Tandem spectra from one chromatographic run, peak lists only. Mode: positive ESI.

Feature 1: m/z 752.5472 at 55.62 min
ms2 = [(266.256, 4), (267.269, 3), (361.310, 6), (362.313, 12), (363.428, 8), (364.302, 78), (365.293, 100), (366.276, 45), (387.289, 23), (388.312, 48), (389.311, 37), (390.291, 32), (391.287, 44), (392.322, 25), (572.637, 4), (611.692, 4), (693.579, 6), (733.612, 6), (734.611, 63)]

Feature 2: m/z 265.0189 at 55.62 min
ms2 = [(249.995, 1), (265.020, 100)]

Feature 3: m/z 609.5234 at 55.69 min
ms2 = [(145.041, 4), (149.109, 4), (171.108, 5), (185.144, 4), (199.155, 4), (201.151, 4), (261.294, 5), (267.231, 4), (269.232, 8), (277.270, 7), (279.290, 100), (283.304, 4), (285.232, 7), (287.270, 6), (305.293, 21), (311.287, 7), (313.274, 4), (355.140, 8), (517.670, 7), (535.642, 4), (573.698, 4), (591.658, 33)]

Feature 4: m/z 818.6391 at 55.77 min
ms2 = [(184.002, 100), (526.555, 2), (552.460, 10), (633.620, 25), (677.754, 18), (695.580, 3), (720.607, 5), (758.650, 4), (759.642, 27), (760.674, 81), (800.908, 5), (801.885, 2)]

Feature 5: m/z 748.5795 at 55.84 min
ms2 = [(184.035, 100), (184.997, 3), (364.285, 41), (385.337, 18), (607.639, 4), (704.652, 6), (705.611, 12), (730.773, 6)]

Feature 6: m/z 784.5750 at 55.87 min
ms2 = [(184.016, 8), (599.635, 3), (600.652, 16), (601.633, 5), (723.797, 13), (724.642, 100), (725.563, 30)]

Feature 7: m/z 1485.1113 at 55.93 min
ms2 = [(692.817, 29), (693.596, 20), (716.740, 13), (718.631, 92), (726.690, 35), (732.483, 15), (742.724, 4), (750.769, 16), (756.651, 20), (768.780, 77), (770.616, 10), (782.710, 100), (792.800, 22), (866.784, 13), (951.984, 21), (1303.226, 35)]

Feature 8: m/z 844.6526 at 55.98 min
ms2 = [(184.029, 12), (658.080, 5), (658.782, 3), (659.760, 24), (660.675, 2), (661.704, 6), (703.699, 9), (746.704, 2), (784.659, 16), (785.615, 73), (786.688, 100), (826.392, 3), (827.094, 2)]

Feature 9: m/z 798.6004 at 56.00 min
ms2 = [(183.988, 100), (412.344, 8), (489.366, 2), (507.348, 3), (613.746, 5), (617.788, 2), (657.652, 16), (675.671, 8), (739.609, 23), (754.971, 2), (755.620, 84)]

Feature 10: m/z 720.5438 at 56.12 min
ms2 = [(184.073, 100), (185.077, 14), (186.077, 5), (577.512, 2), (578.524, 3), (579.526, 27)]

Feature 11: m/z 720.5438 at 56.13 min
ms2 = [(184.020, 6), (577.675, 11), (578.711, 31), (579.609, 100)]

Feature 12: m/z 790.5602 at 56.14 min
ms2 = [(183.993, 33), (185.001, 12), (185.999, 9), (187.056, 2), (605.637, 100), (731.653, 11)]

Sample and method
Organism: Homo sapiens
Acquired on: LTQ Orbitrap Velos
Study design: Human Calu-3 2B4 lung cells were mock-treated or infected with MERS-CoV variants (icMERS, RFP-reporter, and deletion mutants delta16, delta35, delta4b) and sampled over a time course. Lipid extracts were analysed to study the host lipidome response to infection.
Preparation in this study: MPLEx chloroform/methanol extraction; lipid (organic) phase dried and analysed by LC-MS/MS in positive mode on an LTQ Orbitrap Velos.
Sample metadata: method: lipidomics, positive mode; treatment: mock infection; time: 0 hours; material: Calu-3 2B4 cells
Dataset: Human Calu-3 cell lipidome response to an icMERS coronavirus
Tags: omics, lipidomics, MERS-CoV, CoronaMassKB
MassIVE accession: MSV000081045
